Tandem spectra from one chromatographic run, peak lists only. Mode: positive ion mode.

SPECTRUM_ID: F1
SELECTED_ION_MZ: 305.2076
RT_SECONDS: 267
212.865 7
305.209 100

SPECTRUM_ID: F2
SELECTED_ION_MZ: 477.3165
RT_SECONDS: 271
97.062 12
171.120 11
181.118 11
190.894 5
205.016 7
242.031 8
271.153 8
299.217 5
312.804 7
327.191 11
331.219 8
337.226 6
337.270 16
379.875 8
390.887 6
395.899 10
397.311 7
417.743 8
418.760 6
419.101 10
423.154 10
432.167 11
432.815 7
434.875 6
456.161 9
459.319 12
460.307 9
477.314 100

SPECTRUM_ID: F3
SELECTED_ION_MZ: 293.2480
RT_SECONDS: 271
160.063 100
165.166 39
193.195 53
193.997 65
257.227 39
277.214 32

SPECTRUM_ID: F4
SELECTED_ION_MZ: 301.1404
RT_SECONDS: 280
85.101 12
87.083 14
121.096 11
125.096 14
127.140 14
137.125 6
152.971 10
165.160 18
185.154 14
199.164 9
213.189 11
227.121 11
244.868 14
245.012 5
247.243 26
248.245 10
258.190 12
265.253 44
279.147 8
280.137 17
281.180 7
299.149 10
299.183 33
299.347 13
301.144 100

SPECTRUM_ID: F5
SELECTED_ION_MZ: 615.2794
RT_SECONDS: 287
80.946 7
148.073 7
155.084 7
226.113 6
283.148 5
302.152 8
310.304 6
311.142 8
312.138 11
315.129 9
315.181 7
329.149 100
330.154 28
332.150 7
333.172 6
343.216 8
430.502 9
443.016 7
449.279 7
462.204 5
476.185 11
484.170 5
502.651 7
517.296 7
582.359 7
588.909 6
600.262 7
612.227 5

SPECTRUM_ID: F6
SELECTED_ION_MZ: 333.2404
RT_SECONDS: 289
82.072 6
236.878 6
252.968 7
259.034 4
268.211 8
300.183 7
309.228 5
331.226 5
333.240 100

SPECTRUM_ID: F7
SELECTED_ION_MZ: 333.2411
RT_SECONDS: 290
80.947 15
138.136 7
175.999 5
205.109 6
217.859 4
223.031 4
230.869 6
240.271 10
243.066 7
245.075 8
291.155 6
297.172 4
301.119 12
313.240 6
331.270 6
333.238 100

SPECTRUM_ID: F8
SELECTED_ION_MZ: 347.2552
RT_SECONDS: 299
90.950 8
119.088 6
147.082 4
212.030 7
229.990 4
282.856 5
303.026 4
307.184 5
319.098 5
326.215 6
345.231 3
345.266 7
347.256 100

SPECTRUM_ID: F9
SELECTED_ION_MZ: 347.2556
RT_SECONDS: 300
84.967 6
135.117 6
175.145 7
186.956 9
186.991 7
199.145 4
258.123 6
289.203 8
291.194 8
302.015 7
305.236 5
306.968 4
347.258 100

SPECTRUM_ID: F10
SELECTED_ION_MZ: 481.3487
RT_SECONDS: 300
91.054 7
125.120 7
141.090 7
155.105 9
185.127 6
223.944 7
277.218 8
281.213 8
290.261 7
299.231 8
305.127 9
307.260 7
321.243 10
323.227 9
339.245 15
340.252 7
382.305 8
405.332 9
411.315 11
423.348 7
427.320 8
429.349 8
431.350 10
445.329 7
465.350 8
466.357 8
475.232 7
481.352 100

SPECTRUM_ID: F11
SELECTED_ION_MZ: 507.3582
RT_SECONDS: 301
81.067 15
141.126 14
175.034 19
211.132 20
215.095 14
219.180 17
221.153 14
223.146 13
238.189 13
293.061 16
312.234 13
317.242 18
319.223 38
339.166 17
339.255 100
340.256 13
345.246 14
366.852 16
370.194 15
379.245 17
465.281 14
469.327 14
487.350 14
490.360 19
491.341 14
504.322 22
504.358 15
505.337 44

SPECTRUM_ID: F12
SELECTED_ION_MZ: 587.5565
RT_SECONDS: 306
162.020 42
173.081 33
177.129 38
184.887 41
211.020 34
277.216 51
289.076 65
289.173 42
299.130 38
307.187 37
362.237 31
375.055 38
386.212 34
408.312 56
456.186 31
464.246 38
488.185 40
503.103 41
519.341 44
520.156 48
549.308 100
552.298 31
553.333 42
555.362 98
567.351 37
584.250 43
585.268 33
585.400 56

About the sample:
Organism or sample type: Homo sapiens
Acquired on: maXis
Data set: DrugMetabolism
